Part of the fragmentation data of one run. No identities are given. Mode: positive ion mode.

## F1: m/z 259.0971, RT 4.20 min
```text
78.9812  439
97.0988  461
103.0728  526
107.0858  482
137.0545  746
139.0696  504
145.1231  482
155.0164  329
160.9849  439
162.0081  439
164.0795  965
167.1114  592
180.0062  417
189.1077  482
198.1900  482
199.9601  439
200.0699  680
201.0637  526
201.1539  482
218.9840  439
220.0680  482
237.2188  417
244.1431  417
249.0039  504
257.1830  482
257.2469  1096
259.0933  10000
```

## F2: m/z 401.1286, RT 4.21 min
```text
112.0846  813
133.1010  813
137.0941  813
174.0650  742
190.0603  742
192.0747  707
198.0585  742
199.0306  707
201.0580  1272
211.0459  813
211.1413  883
214.0982  848
221.0808  707
221.1310  954
230.0502  707
238.1445  954
245.0510  778
253.1370  848
254.0520  778
262.1809  742
266.0582  883
268.0726  707
272.0658  1414
272.1636  742
290.0550  848
297.0447  1237
302.0341  778
323.1856  848
324.0600  813
328.0492  1025
343.0866  883
345.1526  848
365.1167  778
367.2358  1166
399.2253  742
401.1237  10000
```

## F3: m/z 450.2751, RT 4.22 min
```text
97.1006  441
108.0840  487
125.0965  580
145.0825  626
191.0320  464
197.1308  464
199.0560  534
209.0453  580
227.1282  4431
228.1346  812
229.1105  464
241.1207  511
245.1375  10000
246.1417  1554
247.1628  557
249.1558  511
259.0952  511
261.1238  580
291.1228  511
309.1765  557
318.1339  557
331.3718  464
391.1985  534
397.2201  1091
398.2196  789
399.1185  511
399.2213  511
413.1292  464
415.2331  5938
416.2373  1600
430.3048  905
433.1924  464
433.2545  511
447.2333  696
448.2805  464
448.3362  580
```

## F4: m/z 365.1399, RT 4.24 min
```text
97.0656  667
105.0730  528
106.0392  555
159.0710  555
189.1242  583
198.1454  611
248.1327  583
249.1484  528
253.0708  555
312.9143  528
329.2093  500
350.2503  555
363.1821  806
363.2259  695
365.1351  10000
```

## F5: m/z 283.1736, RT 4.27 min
```text
93.0706  507
105.0343  560
106.9152  533
107.0494  10000
108.0523  2134
119.0473  560
119.0950  507
121.0676  587
133.0661  533
147.0795  960
150.1355  533
153.0189  507
174.0520  533
188.0812  613
189.1275  2720
190.1306  1013
195.1486  560
215.1936  667
231.1494  533
237.1669  560
239.1982  587
249.1516  587
251.1609  507
254.0934  533
263.0575  560
281.1417  347
283.1716  3093
```

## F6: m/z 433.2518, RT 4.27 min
```text
97.1046  301
109.0348  406
125.0966  917
126.1034  286
143.1064  301
146.0996  286
171.1011  902
171.1241  421
176.0960  286
189.1110  1113
190.1219  361
200.1430  286
209.1585  331
227.1271  8872
227.2006  436
228.1300  1233
237.0720  361
238.1078  346
245.1381  7129
246.1422  1203
249.0825  301
253.1087  331
257.1258  466
265.1382  346
267.1069  301
321.2124  406
333.2021  301
384.2342  316
397.2200  3083
398.2254  1504
399.2485  496
414.1947  301
415.2318  10000
416.2372  2979
417.2424  797
431.2393  451
```

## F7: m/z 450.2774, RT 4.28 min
```text
107.0851  291
108.0902  291
109.1012  388
109.9981  291
118.0666  277
121.0360  347
125.0961  1054
135.0834  513
177.0154  333
178.0936  319
183.0278  277
190.1180  361
211.1096  361
221.1431  291
227.1270  5869
228.1336  901
230.1439  277
243.1626  305
245.0824  277
245.1386  4009
246.1393  513
254.1505  319
261.0974  319
263.0800  277
283.0818  305
302.0516  277
303.1722  277
350.8497  347
397.0123  319
397.2239  2510
398.2239  624
399.2256  361
415.2326  10000
416.2376  2261
432.2521  374
433.2551  458
```

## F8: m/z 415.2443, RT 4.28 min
```text
91.0561  1182
97.1048  1000
108.0798  1046
109.0618  1046
119.0451  1091
123.0435  909
125.0958  3546
154.0363  1000
171.1028  4774
181.0214  864
181.0511  864
188.0649  909
189.1109  3818
191.0748  1273
193.0902  909
205.1638  864
215.1032  1228
227.1280  10000
228.1287  2045
235.1352  1318
239.1275  1136
249.1830  1454
259.1542  955
260.1716  1046
272.1966  1228
273.0863  1136
276.0248  955
305.1521  1136
323.1394  1136
343.2281  909
360.2705  1000
361.2372  1182
362.2923  1364
372.1866  909
381.2276  1818
397.2220  3183
```

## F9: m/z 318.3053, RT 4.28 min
```text
105.0384  6129
108.0509  7097
111.0453  6774
123.0832  8065
150.0651  5806
183.0547  6452
210.1113  7097
217.0994  6129
236.1026  8065
290.1467  10000
```

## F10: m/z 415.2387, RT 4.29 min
```text
105.0689  425
107.0869  389
109.0618  407
119.0494  478
123.0434  354
125.0959  920
150.0648  372
153.0910  319
157.1012  336
171.1015  1487
172.1057  336
177.1106  460
189.1082  1433
190.1235  407
193.1233  407
197.0554  354
207.2193  336
227.1293  2603
227.1706  407
228.1305  903
245.1384  407
259.1957  407
260.0927  372
261.1122  531
272.1047  336
311.2193  301
332.1323  354
372.2402  336
377.1933  336
379.1961  372
379.2481  354
380.2112  354
395.2565  283
397.2143  460
398.2277  301
415.2335  10000
```

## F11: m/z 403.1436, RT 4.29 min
```text
141.0943  450
153.0189  811
156.1160  450
165.0535  739
178.0634  396
181.0294  432
195.1039  432
197.1140  414
205.1068  414
227.0837  504
227.1299  594
231.1191  847
233.0788  396
245.1402  486
255.0584  630
256.0779  468
265.0560  594
269.0485  486
283.0547  919
284.0742  522
285.0395  432
285.0759  432
287.0506  432
298.0464  649
299.0563  414
328.0946  919
329.0645  919
330.0736  1027
338.2802  486
341.0540  432
357.0607  540
363.0911  414
371.0717  540
373.0912  1207
388.1059  685
403.1395  10000
```

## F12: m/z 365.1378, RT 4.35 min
```text
108.9975  461
127.0743  527
139.0520  417
149.0268  461
165.0797  439
166.0749  417
199.1487  461
221.1609  461
223.1671  417
243.1026  439
253.2196  439
271.1089  483
280.0994  439
299.6723  417
323.0753  417
339.1660  505
349.1909  439
363.2075  2087
363.3376  396
365.1364  10000
```

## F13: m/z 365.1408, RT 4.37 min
```text
116.0640  491
143.0969  543
156.1111  594
166.0928  646
193.0792  491
195.1095  543
200.0475  543
227.0898  646
229.0293  543
244.1030  491
245.2287  517
250.0908  569
267.1622  491
272.0786  723
275.0909  569
287.1574  646
295.1020  491
299.1596  543
363.2020  1188
363.3376  517
365.1366  10000
```

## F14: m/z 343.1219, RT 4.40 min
```text
111.0055  118
121.0995  128
125.0263  215
133.0650  549
134.0686  118
135.0468  292
153.0184  1405
163.0762  1472
177.0868  118
181.0154  297
185.0603  123
199.0238  287
200.0379  133
203.0393  123
214.0573  159
215.0683  164
228.1216  123
242.0583  287
257.0835  364
267.0656  256
268.0674  154
283.0523  123
284.0676  205
285.0784  656
286.0787  185
299.0638  159
307.1987  190
312.0568  190
313.0703  805
314.0726  149
325.2108  154
327.0808  179
328.0958  328
329.0997  185
341.2726  149
343.1181  10000
```

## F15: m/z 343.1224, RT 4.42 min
```text
105.0326  657
118.0450  254
119.0494  403
123.0104  392
125.0207  318
133.0626  498
135.0431  275
136.0509  275
153.0175  1070
163.0741  1642
169.0912  244
171.0278  275
181.0135  847
199.0190  286
214.0606  466
217.1169  254
219.1401  275
239.0690  275
241.0590  275
242.0541  265
247.1784  244
270.0550  424
271.0547  254
281.1283  254
285.0764  487
293.2094  381
308.1845  254
311.2250  487
313.0736  900
314.0741  371
327.0804  456
328.0919  508
332.1902  328
334.1099  381
341.1885  328
343.1182  10000
```

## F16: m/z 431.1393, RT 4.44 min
```text
179.0721  265
191.0683  272
203.0345  251
219.0650  287
257.0836  265
258.0512  466
270.2402  265
272.0728  523
287.0542  1448
288.0635  201
297.0441  229
315.0459  265
325.0351  215
328.0241  237
329.0629  652
330.0682  237
339.0471  437
340.0536  624
341.0648  301
342.0791  265
343.0401  688
344.0486  258
353.0277  258
355.0813  244
357.0615  316
358.0669  373
360.0666  208
367.0464  380
371.0414  401
373.0872  272
385.0546  538
386.0639  280
401.0862  681
411.2418  380
416.0987  215
431.1336  10000
```

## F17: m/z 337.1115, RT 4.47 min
```text
111.1165  3243
123.0831  2703
133.0988  2703
153.0878  2703
165.0872  2973
184.0782  2973
202.1082  2568
203.1088  3108
215.0157  2973
222.1879  3243
237.1118  2703
243.1316  2703
249.1389  2703
252.1101  2703
272.1769  2703
299.1147  2568
303.1941  5135
306.1565  4730
322.2215  2703
335.1285  1757
335.1861  10000
335.2172  9868
```

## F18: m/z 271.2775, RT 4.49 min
```text
107.0838  631
111.0389  662
131.0152  662
145.0154  694
158.9582  599
178.9994  726
226.2426  726
240.2329  10000
241.2321  1388
248.1232  1072
254.2460  789
255.2514  662
269.0633  599
271.2754  4258
```

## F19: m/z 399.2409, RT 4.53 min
```text
107.0860  2554
125.0608  2340
149.1312  2446
159.1213  2340
172.1009  3511
175.0030  2554
177.1345  2340
185.1222  2446
197.0528  2446
197.1149  2446
205.0501  2979
211.1445  2446
226.0669  2554
227.0629  5107
257.0383  3618
259.0574  2446
267.9070  2874
269.0399  4148
280.0429  2659
284.0262  2446
287.0536  4363
296.0755  3191
297.0419  3086
299.0896  3618
306.0455  2554
311.0554  4893
314.0516  2554
330.0719  5532
345.2465  2446
357.0606  7021
359.6559  2446
361.1491  2446
371.0872  2446
373.0980  4148
387.1103  3298
399.2369  10000
```

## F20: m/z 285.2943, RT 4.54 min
```text
95.0838  283
105.0343  270
106.0857  847
109.0992  270
113.0656  244
123.0787  244
125.0963  257
145.1232  321
155.1140  308
179.0793  270
197.1559  244
209.1384  295
215.9993  244
240.2316  10000
241.2357  1489
242.2407  411
243.0510  283
251.1979  295
252.0565  372
253.0613  283
257.0588  283
263.1961  244
266.1687  295
269.8303  244
```

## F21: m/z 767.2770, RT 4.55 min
```text
137.0965  878
138.1040  753
168.0922  878
169.1014  878
173.1326  784
186.1368  815
187.1254  909
195.1039  753
219.1048  1003
240.2338  3635
241.2367  1191
262.2143  972
266.1233  753
271.0007  847
286.1576  784
307.2731  1881
343.2975  1379
363.1669  784
365.1364  7461
365.2764  10000
366.1357  1943
366.2765  2383
367.2770  753
369.2276  721
395.0773  878
403.1244  1191
410.0963  753
425.1227  2571
426.1188  815
427.1285  784
433.2504  847
535.3178  784
568.6608  721
635.6890  753
738.9285  753
765.4441  1191
```

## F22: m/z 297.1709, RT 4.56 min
```text
103.0711  978
107.0858  833
111.0787  688
119.0845  724
135.1156  688
157.0438  761
165.1229  688
167.1397  797
181.1631  797
216.1424  724
217.1285  761
219.1164  761
224.0617  833
229.1344  761
235.1686  761
236.8974  761
239.2302  688
240.2337  833
253.1845  688
255.1115  942
256.8356  761
257.2509  1848
258.2353  797
260.1920  761
263.2346  724
265.1477  688
273.0926  833
275.2555  688
277.0958  906
277.1686  724
287.1605  833
293.0866  761
295.1017  906
295.1802  797
297.1678  10000
```

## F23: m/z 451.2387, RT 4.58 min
```text
107.0837  540
137.0219  540
145.1014  594
159.0757  568
175.0003  486
183.0573  757
193.0119  2189
212.0262  514
227.1315  514
231.1159  594
244.1804  865
245.1942  540
253.1497  594
261.0740  1189
262.0940  568
273.1748  676
280.0780  514
323.1785  649
333.2236  514
351.6529  514
355.1675  594
355.2762  676
365.1600  2081
366.1627  1594
383.1707  649
393.0250  622
393.1787  514
410.1722  514
413.1371  540
431.2495  784
433.1508  540
433.2055  594
434.2100  486
435.2927  460
449.2567  1783
451.2326  10000
```

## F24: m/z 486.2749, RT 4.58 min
```text
149.0169  447
155.1065  515
165.0164  806
173.0932  515
175.0083  604
175.1105  447
192.2180  515
193.0133  6553
194.0143  939
248.9757  492
261.0746  671
261.1108  828
263.1282  492
277.1422  716
279.0860  10000
280.0864  1744
284.9902  447
287.1335  470
293.1683  447
355.1975  447
357.1825  492
365.1606  2416
366.1536  806
367.6550  515
371.1821  515
387.2523  470
392.1465  492
409.2024  492
411.0504  559
434.7370  492
444.9777  515
451.2323  4563
452.2376  1252
465.2975  447
469.2440  470
470.2525  1074
```

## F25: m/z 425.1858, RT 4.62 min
```text
91.0561  1300
105.0934  950
111.0452  1000
124.9918  950
156.1408  1050
157.0987  950
168.1024  1000
197.1391  950
213.1307  1100
229.1134  950
235.1260  950
261.0787  3250
281.1682  950
298.0188  1000
319.2448  950
326.0981  1000
355.2706  750
356.2738  950
373.2770  2000
387.2029  750
393.1591  1000
394.1097  950
395.0689  2600
396.0786  2749
400.9476  950
407.1691  1100
408.1816  1200
410.0970  10000
411.0975  2249
412.0993  1000
423.2383  700
```

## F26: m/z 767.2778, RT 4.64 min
```text
91.0543  781
95.0547  812
121.0995  781
124.0778  656
131.0835  687
175.0818  656
181.1071  750
199.1094  719
224.1125  781
249.1485  781
255.1467  750
273.1586  687
279.1551  687
313.1748  875
327.2122  687
337.1879  687
361.1968  750
361.2298  1094
365.0958  3906
365.1370  6904
365.1928  656
365.2304  1000
366.1342  3906
381.1967  656
395.0735  2125
396.0784  719
425.1206  10000
426.1247  3032
427.1175  844
443.1305  719
475.0754  719
497.9563  750
531.8093  656
583.3332  781
648.8650  719
698.8827  781
```

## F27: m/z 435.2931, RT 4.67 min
```text
105.0679  1776
113.0319  1776
121.0393  1870
135.0788  2056
139.0500  4301
161.0986  1962
168.1077  1870
173.1259  2337
177.0128  1776
182.0582  1962
189.0833  2243
213.1338  1870
217.1210  2150
222.0607  2150
227.1297  2243
231.1465  1962
247.0723  2056
275.0448  2243
276.1538  2431
280.2358  1870
294.1738  2056
307.0584  1962
339.0525  2150
343.0804  1962
374.1324  2243
377.7112  2150
391.2188  1870
399.2484  2150
400.1204  2431
417.2210  2243
417.2779  2991
425.0136  2337
433.1549  10000
433.2212  3272
433.2563  3833
433.3177  1870
```

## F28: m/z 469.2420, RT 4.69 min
```text
120.0865  405
121.1039  445
125.1031  526
127.0788  425
135.1158  709
151.1214  425
161.0936  425
163.1144  547
193.1567  466
201.1232  405
209.1168  445
209.1501  405
223.0870  425
227.1285  2004
228.1427  445
245.1395  1821
247.1673  445
251.2178  425
265.1435  486
283.1546  425
308.1988  405
335.1068  466
351.9680  425
371.2286  466
378.2448  425
378.7553  486
389.1567  466
391.0416  506
435.3141  405
436.2995  445
438.2018  425
453.2498  2632
453.3300  526
454.2416  769
467.2254  526
469.2408  10000
```

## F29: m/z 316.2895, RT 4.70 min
```text
97.1029  605
106.0372  605
109.0987  554
120.0847  579
124.1199  504
129.0520  605
129.1243  529
149.0611  1360
150.0650  680
155.1018  504
197.1919  831
198.1986  428
212.2090  630
214.2191  529
223.1434  479
248.2345  881
250.2527  1108
251.2420  504
259.0296  529
263.0061  983
263.2351  756
268.2641  403
271.0959  529
276.0250  504
276.0845  479
278.2459  2091
280.2026  529
280.2643  10000
281.2658  3225
282.2713  554
283.0787  605
292.0654  453
298.2741  856
312.1098  504
314.3352  554
```

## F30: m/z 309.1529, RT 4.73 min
```text
95.0451  968
105.0690  1219
116.0597  1219
121.0645  1505
122.0356  789
123.0841  825
125.0897  825
131.0904  896
132.0551  789
133.0636  2366
135.0835  789
137.0611  1183
145.1065  968
147.0450  1003
147.0808  789
157.0631  1542
161.0583  1757
162.0629  932
163.0753  1111
168.0897  932
175.0766  789
178.0769  932
185.0919  1936
203.1063  860
205.0672  896
208.0818  789
230.0928  825
235.0784  1542
249.0869  1219
252.1087  825
254.1279  825
256.1005  1542
267.1022  2007
278.1267  1039
289.1738  932
309.1494  10000
```

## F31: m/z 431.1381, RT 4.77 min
```text
85.0369  625
139.0285  654
139.0471  654
146.0348  654
165.9954  625
194.9984  625
247.0659  597
262.0717  654
272.0670  597
275.0908  739
281.0441  597
282.0125  710
285.0824  710
287.0562  1449
288.0567  938
289.0683  682
295.0234  739
300.0956  710
311.0579  654
313.0868  625
327.0813  938
329.0662  1250
330.0837  1080
339.0604  994
341.0622  1620
343.0453  1477
345.0717  1023
353.0303  938
357.0612  739
357.1621  625
358.0676  852
373.0668  1307
387.0704  852
401.0849  1505
403.1069  938
431.1322  10000
```

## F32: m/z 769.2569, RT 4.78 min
```text
121.0667  364
130.0749  433
139.0074  399
143.0782  364
153.0707  503
179.1087  520
185.1022  364
195.0901  399
235.1420  381
297.7035  503
303.1205  416
335.2163  2495
336.2186  1144
337.1030  10000
338.1105  1958
339.1091  381
341.2038  468
359.1056  381
425.0882  1716
426.0930  589
433.1443  381
436.7713  399
455.1293  5269
456.1356  624
471.1188  433
476.0945  381
489.2900  381
508.0605  399
548.1453  433
592.1249  399
601.1528  381
661.5676  433
686.7267  433
696.6090  659
715.6863  399
767.3210  381
```

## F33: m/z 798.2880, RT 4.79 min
```text
115.0403  495
126.0633  472
141.0826  472
193.1318  495
217.1611  613
224.1067  519
228.1277  566
246.1450  448
265.1611  448
281.1685  448
289.1825  472
303.1828  543
319.1386  472
320.1943  448
335.0558  448
365.1351  10000
366.1422  944
367.2138  472
425.0843  825
426.0901  660
433.1421  660
441.1366  448
455.1295  2052
456.1296  1675
456.1743  566
473.1233  495
479.2535  543
489.9235  448
501.3344  590
533.3741  495
539.3231  448
575.4182  472
626.5243  495
639.3640  543
667.0660  495
720.4172  613
```

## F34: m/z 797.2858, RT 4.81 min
```text
137.0920  739
151.0750  705
167.0834  739
169.1058  671
194.1167  671
202.1310  872
211.1214  705
225.0810  839
253.1089  739
255.1564  705
259.0680  705
283.1858  739
303.1551  772
306.1742  806
365.1358  10000
365.1965  1141
366.1419  2349
366.1867  671
367.1440  1510
379.8937  806
381.1959  671
396.2128  705
410.0722  671
425.0807  1946
426.0948  739
432.0928  705
433.1308  705
455.1306  5234
456.1376  671
459.2710  671
482.2964  906
491.0464  839
526.6504  739
583.6360  906
620.8839  671
723.4996  739
```

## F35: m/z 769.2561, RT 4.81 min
```text
107.0839  955
115.0041  913
123.0788  1411
130.0613  830
131.0517  1287
194.1194  830
197.1170  1162
199.1123  913
231.1375  872
234.1365  996
267.1396  872
288.2862  996
305.0932  872
311.6709  1079
317.2161  1453
333.1660  1038
335.2184  9629
336.2232  5186
337.1040  10000
337.1962  1453
338.1042  4980
341.1992  1204
375.2116  1245
403.0873  1038
414.7557  955
425.0822  2283
426.0924  1162
440.1025  1785
455.1324  6475
456.1374  2698
506.2786  1038
537.2520  996
548.8112  1079
557.3724  1328
633.3657  955
753.6968  955
```

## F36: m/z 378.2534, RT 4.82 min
```text
101.0627  677
105.0690  831
111.0402  1138
113.0593  831
129.0543  1415
129.0913  10000
130.0567  615
130.0941  707
133.0668  585
133.0989  585
147.0654  2000
147.1017  1661
160.9876  646
175.0739  615
192.1053  585
197.1225  739
209.0925  984
209.1517  461
215.1278  4185
216.1267  677
220.0476  800
235.2146  585
257.1395  615
258.1371  461
271.0761  585
275.1496  615
283.1221  769
293.2198  739
301.2005  2185
339.2466  739
343.2117  4185
344.2165  1046
348.1959  585
358.0719  739
361.2251  2123
362.2354  492
```

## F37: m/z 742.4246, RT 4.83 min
```text
127.1102  499
157.0889  499
163.2101  604
200.9765  604
206.1990  604
209.1322  446
227.0389  577
233.0638  525
233.1518  577
239.1362  604
245.1416  577
251.0571  577
255.1373  656
265.0768  525
288.2901  499
383.2035  10000
384.2027  3071
399.1744  499
405.0669  499
426.0964  499
427.1599  551
437.2044  551
447.7126  551
455.1295  499
470.2733  630
505.6568  735
581.3615  525
584.8229  577
669.0854  577
689.4336  394
702.2877  525
704.4706  499
706.4244  577
713.4434  735
739.3627  551
740.4245  446
```

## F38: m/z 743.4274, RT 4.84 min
```text
91.0562  685
117.0728  654
123.0798  748
171.1398  1215
204.0775  592
222.1228  748
240.2818  654
255.1943  903
263.1543  654
297.0999  748
313.1325  654
315.1940  623
316.1867  748
366.2386  592
383.2035  10000
384.2073  4143
385.2135  1059
389.1133  623
467.2213  623
469.1743  592
475.8297  685
478.7659  654
489.2997  623
503.3479  654
520.3317  748
520.6039  592
586.9883  654
595.3802  592
640.3343  592
702.1873  623
725.4631  623
739.4259  623
739.9504  654
740.4034  779
740.9337  654
741.3171  779
```

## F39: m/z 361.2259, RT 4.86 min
```text
95.0508  745
101.0609  1318
105.0347  1891
109.1033  659
129.0550  3296
129.0913  10000
130.0619  859
130.0929  1748
139.1082  544
147.0659  1060
147.1002  945
153.0214  630
163.0756  4500
164.0766  831
194.1304  602
198.1287  573
215.1268  3926
216.1277  888
237.1119  688
242.1407  602
245.1229  917
255.0642  688
257.1300  1146
259.0609  630
275.0876  602
289.2264  602
299.3109  630
300.2404  630
301.2030  1204
315.1658  602
326.0660  659
342.2081  659
343.2094  2263
359.0226  745
359.1086  1978
359.2216  573
```

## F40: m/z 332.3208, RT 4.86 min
```text
98.9839  1569
105.0329  1428
127.1438  672
139.0027  532
149.0601  2241
174.9922  476
179.1113  588
211.9830  588
221.1195  588
236.0508  756
250.1852  588
251.2272  532
253.0018  364
270.2759  1064
271.2005  532
271.9048  532
275.9555  532
292.9236  532
299.1940  532
308.1497  672
314.2383  532
317.2907  588
329.2257  1093
332.3161  10000
```

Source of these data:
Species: Homo sapiens
Mass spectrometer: maXis
Sample: material: skin swab
Study: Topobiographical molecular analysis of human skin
